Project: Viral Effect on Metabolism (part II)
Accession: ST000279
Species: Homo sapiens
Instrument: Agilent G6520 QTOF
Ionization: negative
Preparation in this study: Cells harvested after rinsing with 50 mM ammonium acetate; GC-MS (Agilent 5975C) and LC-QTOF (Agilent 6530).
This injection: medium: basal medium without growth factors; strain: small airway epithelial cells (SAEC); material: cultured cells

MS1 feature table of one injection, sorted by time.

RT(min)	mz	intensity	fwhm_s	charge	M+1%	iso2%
7.85	821.126	2.4e3	49	-	-	-
7.87	439.081	3.5e3	15	-	-	-
7.87	213.051	2.3e3	57	-	-	-
7.87	411.082	2.2e3	7	-	-	-
7.87	817.263	1.6e3	19	-	-	-
7.88	499.102	2.8e3	35	-	-	-
7.88	363.136	2.6e3	29	-	-	-
7.88	430.977	2.4e3	39	-	-	-
7.88	495.049	1.8e3	40	-	-	-
7.88	759.040	1.7e3	51	-	-	-
7.90	477.117	3.8e3	43	1	30	-
7.90	251.074	2.4e3	13	-	-	-
7.90	989.172	1.6e3	8	-	-	-
7.92	144.996	4.9e3	43	-	-	-
7.92	439.078	3.6e3	46	-	-	-
7.92	396.118	2.1e3	42	-	-	-
7.93	503.033	4.5e3	69	-	-	-
7.93	323.112	4.4e3	50	-	-	-
7.93	195.082	2.6e3	34	-	-	-
7.93	316.107	2.2e3	24	-	-	-
7.93	132.997	1.9e3	47	-	-	-
7.93	385.125	1.9e3	24	-	-	-
7.93	548.112	1.8e3	12	-	-	-
7.93	484.100	1.6e3	12	-	-	-
7.95	104.035	2.6e3	57	-	-	-
7.95	534.141	2.0e3	14	-	-	-
7.95	608.996	1.7e3	53	-	-	-
7.97	406.072	2.4e3	45	-	-	-
7.97	497.035	2.0e3	19	-	-	-
7.97	418.096	2.0e3	39	-	-	-
7.97	251.069	1.8e3	20	-	-	-
7.98	299.097	4.3e3	30	-	-	-
7.98	405.070	3.6e3	85	-	-	-
7.98	425.119	2.8e3	11	-	-	-
7.98	273.084	2.5e3	51	-	-	-
7.98	473.073	2.5e3	40	-	-	-
7.98	287.090	2.4e3	12	-	-	-
7.98	447.107	2.3e3	15	-	-	-
7.98	461.126	1.9e3	22	-	-	-
8.00	413.052	5.0e3	59	1	25	-
8.00	569.005	3.1e3	64	-	-	-
8.00	437.013	2.6e3	35	-	-	-
8.00	265.019	2.0e3	10	-	-	-
8.00	561.101	1.8e3	37	-	-	-
8.02	315.116	4.5e3	104	-	-	-
8.02	301.094	4.4e3	27	-	-	-
8.02	535.166	4.3e3	35	1	43	-
8.02	378.972	4.1e3	76	-	-	-
8.02	287.099	2.4e3	36	-	-	-
8.02	341.018	2.3e3	12	-	-	-
8.02	418.965	2.2e3	68	-	-	-
8.02	361.065	1.9e3	14	-	-	-
8.03	419.085	4.9e3	42	-	-	-
8.03	394.985	3.3e3	47	-	-	-
8.03	250.050	3.0e3	25	-	-	-
8.03	290.066	1.9e3	6	-	-	-
8.05	279.056	4.4e3	17	-	-	-
8.05	517.159	3.2e3	22	1	37	-
8.05	301.040	3.1e3	15	-	-	-
8.05	337.103	2.0e3	71	-	-	-
8.05	469.088	1.9e3	15	-	-	-
8.05	521.147	1.9e3	11	-	-	-
8.05	583.085	1.8e3	79	-	-	-
8.05	114.021	1.6e3	65	-	-	-
8.07	198.965	4.0e3	81	-	-	-
8.07	258.058	3.6e3	5	-	-	-
8.07	549.182	3.4e3	24	1	32	-
8.07	178.057	2.1e3	43	-	-	-
8.07	425.114	2.1e3	8	-	-	-
8.07	455.032	1.8e3	4	-	-	-
8.08	195.085	3.3e3	11	-	-	-
8.08	204.970	2.5e3	43	-	-	-
8.08	254.958	2.0e3	25	-	-	-
8.08	420.089	1.7e3	17	-	-	-
8.08	519.017	1.6e3	14	-	-	-
8.10	121.029	4.0e3	125	-	-	-
8.10	193.006	3.7e3	17	-	-	-
8.10	415.034	2.6e3	19	-	-	-
8.10	495.053	2.0e3	18	-	-	-
8.10	443.071	1.7e3	20	-	-	-
8.10	291.084	1.6e3	10	-	-	-
8.10	113.033	1.6e3	44	-	-	-
8.12	393.055	3.4e3	97	-	-	-
8.12	291.090	2.3e3	10	-	-	-
8.12	430.985	1.9e3	13	-	-	-
8.12	94.981	1.9e3	90	-	-	-
8.12	421.079	1.8e3	9	-	-	-
8.12	395.042	1.7e3	6	-	-	-
8.13	236.064	4.5e3	78	-	-	-
8.13	339.055	3.5e3	20	-	-	-
8.13	266.074	2.4e3	30	-	-	-
8.13	340.051	2.2e3	33	-	-	-
8.13	227.000	2.1e3	20	-	-	-
8.13	258.987	2.0e3	80	-	-	-
8.13	153.028	1.7e3	41	-	-	-
8.13	352.944	1.6e3	24	-	-	-
8.15	201.036	3.7e3	30	-	-	-
8.15	216.045	2.7e3	20	-	-	-
8.15	316.053	2.2e3	52	-	-	-
8.15	307.006	2.2e3	24	-	-	-
